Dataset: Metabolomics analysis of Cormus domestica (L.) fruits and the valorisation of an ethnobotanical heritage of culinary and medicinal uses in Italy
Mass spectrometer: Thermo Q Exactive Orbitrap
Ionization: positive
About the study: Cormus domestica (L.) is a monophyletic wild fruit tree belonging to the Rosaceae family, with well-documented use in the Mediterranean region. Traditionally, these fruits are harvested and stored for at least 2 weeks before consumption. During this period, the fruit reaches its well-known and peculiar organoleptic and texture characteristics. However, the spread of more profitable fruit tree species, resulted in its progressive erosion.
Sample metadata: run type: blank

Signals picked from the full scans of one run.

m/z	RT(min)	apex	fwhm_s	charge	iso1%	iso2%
259.094	8.30	2.7e6	3	1	15	-
275.161	8.31	4.1e6	3	1	17	-
116.986	8.32	3.9e7	2	-	-	-
116.986	8.36	3.9e7	4	-	-	-
249.182	8.39	1.6e7	3	1	15	-
227.200	8.39	1.0e7	3	1	15	-
255.156	8.39	6.9e6	3	1	13	-
116.986	8.42	3.8e7	1	-	-	-
249.146	8.45	7.9e6	3	1	13	-
143.106	8.50	4.6e6	3	1	9	-
253.141	8.50	7.8e6	3	1	13	-
116.986	8.51	4.0e7	5	-	-	-
116.986	8.55	4.0e7	3	-	-	-
245.115	8.56	9.2e6	3	1	14	-
105.033	8.56	3.1e6	3	1	8	-
341.157	8.59	6.1e6	3	1	18	-
116.986	8.64	4.3e7	5	-	-	-
253.141	8.64	8.7e6	3	1	12	8
231.159	8.64	3.4e6	3	1	13	-
239.162	8.65	4.4e7	4	1	13	1
111.117	8.66	3.4e6	4	1	11	-
116.986	8.67	4.0e7	2	-	-	-
199.169	8.67	4.1e6	4	1	13	-
116.986	8.73	4.3e7	6	-	-	-
214.253	8.76	1.4e7	3	1	15	-
116.986	8.81	4.2e7	1	-	-	-
200.237	8.83	1.3e7	3	1	13	-
116.986	8.84	4.4e7	2	-	-	-
296.219	8.87	3.5e6	3	1	16	-
230.248	8.88	4.2e6	3	1	14	-
116.986	8.89	4.5e7	2	-	-	-
116.986	8.93	4.4e7	1	-	-	-
249.182	8.94	3.5e6	3	1	15	-
299.161	8.95	3.6e6	2	1	18	-
116.986	8.95	4.5e7	2	-	-	-
116.986	8.98	4.4e7	3	-	-	-
359.240	8.98	7.1e6	2	1	18	-
354.285	8.98	4.6e6	3	1	19	-
116.986	9.02	4.6e7	3	-	-	-
249.182	9.02	4.4e6	3	1	15	-
116.986	9.07	4.4e7	3	-	-	-
304.300	9.09	8.3e6	3	1	23	-
116.986	9.13	4.4e7	2	-	-	-
116.986	9.16	4.6e7	1	-	-	-
299.162	9.17	3.7e6	3	1	18	-
116.986	9.18	4.5e7	2	-	-	-
116.986	9.22	4.6e7	2	-	-	-
365.277	9.24	6.8e6	3	1	22	-
343.295	9.24	4.8e6	3	1	20	-
116.986	9.27	4.8e7	2	-	-	-
116.986	9.30	4.8e7	3	-	-	-
116.986	9.34	4.8e7	2	-	-	-
365.136	9.34	1.1e7	4	1	21	3
195.102	9.34	3.9e6	3	1	12	-
273.146	9.34	4.4e6	3	1	17	-
161.096	9.34	2.9e6	6	-	-	-
379.245	9.34	2.7e6	3	1	25	-
289.177	9.38	1.8e7	3	1	17	2
201.088	9.38	3.7e6	3	1	12	-
159.117	9.38	2.9e6	3	1	12	-
116.986	9.38	4.9e7	3	-	-	-
249.185	9.38	1.4e7	3	1	17	-
149.023	9.43	1.6e7	3	1	8	-
324.217	9.43	3.0e6	3	1	19	-
205.086	9.43	2.7e6	2	1	15	-
301.141	9.43	1.0e8	2	1	17	2
116.986	9.43	4.9e7	3	-	-	-
279.159	9.43	4.1e7	3	1	17	2
163.039	9.43	4.8e6	3	1	9	-
181.049	9.43	4.6e6	3	1	10	-
317.115	9.43	3.4e6	3	1	16	-
579.292	9.43	3.3e6	2	1	33	-
242.284	9.45	2.6e6	3	1	17	-
335.125	9.47	9.3e6	2	1	21	3
289.154	9.48	1.4e7	3	1	12	-
267.172	9.48	1.0e7	3	1	13	-
228.268	9.50	3.3e6	3	1	18	-
281.172	9.50	8.3e6	3	1	15	-
259.190	9.50	2.6e6	3	1	19	-
301.141	9.51	2.3e8	3	1	17	2
279.159	9.51	1.1e8	3	1	18	1
149.023	9.51	5.1e7	3	1	9	-
205.086	9.51	1.9e7	3	1	12	-
163.039	9.51	1.7e7	2	1	9	-
579.292	9.51	1.6e7	2	1	34	8
181.049	9.51	1.5e7	3	1	9	-
324.217	9.51	7.4e6	3	1	18	-
317.115	9.51	6.5e6	3	1	18	-
338.232	9.51	4.0e6	3	1	23	-
310.235	9.51	3.2e6	3	1	14	-
251.200	9.53	6.7e6	2	1	17	-
273.182	9.54	1.2e7	3	1	17	-
116.986	9.56	5.1e7	2	-	-	-
149.023	9.58	6.3e6	4	-	-	-
383.204	9.59	2.2e7	3	1	20	3
295.167	9.59	7.7e6	2	1	19	-
273.185	9.59	7.2e6	2	1	19	-
361.222	9.59	3.2e6	3	1	20	-
200.201	9.60	3.2e6	2	1	14	-
149.023	9.64	4.3e6	5	-	-	-
116.986	9.65	5.2e7	4	-	-	-
133.034	9.66	2.1e7	160	-	-	-
116.986	9.68	5.2e7	2	-	-	-
116.986	9.72	5.1e7	2	-	-	-
116.986	9.75	5.1e7	2	-	-	-
295.188	9.75	4.9e7	2	1	16	2
273.206	9.75	2.2e7	2	1	16	2
290.232	9.75	5.0e6	2	1	18	-
149.023	9.75	3.8e6	9	-	-	-
305.131	9.76	3.3e6	3	1	13	-
269.209	9.77	7.7e6	3	1	14	-
283.149	9.77	4.4e6	3	1	11	-
116.986	9.80	5.1e7	3	-	-	-
309.204	9.80	3.3e7	2	1	17	2
199.169	9.80	7.2e6	3	1	13	-
111.117	9.80	3.6e6	3	1	8	-
304.248	9.81	4.2e6	3	1	15	-
313.235	9.82	2.7e6	2	1	16	-
295.188	9.82	1.8e7	3	1	16	-
273.206	9.82	4.9e6	3	1	16	-
116.986	9.87	5.2e7	5	-	-	-
425.214	9.88	2.7e7	2	1	22	4
403.232	9.88	4.8e6	2	1	22	-
393.308	9.91	3.4e6	2	1	25	-
116.986	9.92	5.1e7	3	-	-	-
353.266	9.92	5.6e6	2	1	21	-
116.986	9.97	5.2e7	1	-	-	-
116.986	10.00	5.0e7	2	-	-	-
402.357	10.01	4.2e6	3	1	27	-
360.362	10.03	7.8e6	2	1	25	3
353.266	10.08	4.0e6	3	1	23	-
116.986	10.17	5.2e7	5	-	-	-
323.255	10.19	4.6e6	2	1	22	-
116.986	10.21	5.2e7	3	-	-	-
312.362	10.21	3.6e6	3	1	26	-
228.232	10.21	3.0e6	3	1	15	-
116.986	10.24	5.2e7	2	-	-	-
297.240	10.26	2.9e6	4	1	21	-
177.980	10.26	2.7e6	13	-	-	-
365.266	10.27	1.1e7	2	1	21	3
341.266	10.27	7.7e6	4	1	20	-
385.292	10.28	1.1e7	4	1	22	3
429.318	10.29	1.3e7	4	1	23	4
116.986	10.29	5.3e7	4	-	-	-
473.344	10.30	7.6e6	4	1	25	5
517.371	10.30	4.4e6	5	1	30	5
388.393	10.31	2.6e7	2	1	30	4
561.397	10.31	3.0e6	5	1	33	-
177.980	10.32	3.0e6	5	-	-	-
116.986	10.34	5.9e7	3	-	-	-
313.177	10.36	2.7e6	2	1	23	-
333.240	10.36	1.2e7	7	1	23	2
253.213	10.37	2.7e6	2	1	14	-
367.282	10.38	9.3e6	4	1	21	-
297.240	10.40	1.1e7	2	1	16	-
177.980	10.40	2.9e6	3	-	-	-
116.986	10.40	5.5e7	4	-	-	-
335.255	10.40	1.4e7	3	1	21	-
341.266	10.42	6.3e6	2	1	21	-
385.292	10.42	3.8e6	2	1	21	-
357.203	10.44	3.3e6	3	1	22	-
337.235	10.45	1.5e7	2	1	19	-
315.253	10.45	3.2e6	2	1	22	-
116.986	10.46	5.3e7	2	-	-	-
311.255	10.48	7.3e6	4	1	17	-
355.282	10.49	2.1e7	3	1	20	2
399.308	10.50	2.5e7	3	1	22	3
575.412	10.50	4.9e6	5	1	33	7
394.352	10.50	3.7e6	5	1	23	-
619.438	10.50	3.6e6	5	1	34	7
443.334	10.50	1.9e7	4	1	26	4
487.360	10.50	1.1e7	4	1	26	5
531.386	10.50	7.0e6	5	1	30	6
482.405	10.50	3.8e6	5	1	29	-
438.378	10.50	3.6e6	5	1	26	-
116.986	10.51	5.7e7	3	-	-	-
337.271	10.53	8.0e6	2	1	21	-
297.279	10.54	3.1e6	2	1	20	-
570.457	10.54	2.7e6	5	1	31	-
526.431	10.54	3.8e6	5	1	29	-
116.986	10.57	5.6e7	1	-	-	-
116.986	10.63	6.2e7	8	-	-	-
256.263	10.64	6.9e6	3	1	18	-
278.245	10.64	6.7e6	2	1	17	-
335.255	10.65	1.1e7	2	1	21	-
325.271	10.68	4.6e6	5	1	20	-
545.402	10.69	3.7e6	6	1	29	-
369.297	10.69	1.1e7	4	1	22	3
413.323	10.69	9.9e6	5	1	24	3
457.349	10.69	8.7e6	5	1	27	5
501.376	10.69	5.4e6	5	1	29	5
304.261	10.72	1.2e7	3	1	18	-
249.185	10.72	4.5e6	2	1	17	-
356.279	10.72	8.0e6	2	1	21	-
361.235	10.72	6.3e6	2	1	20	-
116.986	10.76	5.9e7	3	-	-	-
353.266	10.76	1.8e7	2	1	20	2
87.080	10.79	3.2e7	12	-	-	-
249.185	10.80	6.6e6	2	1	17	-
361.235	10.80	4.6e6	2	1	21	-
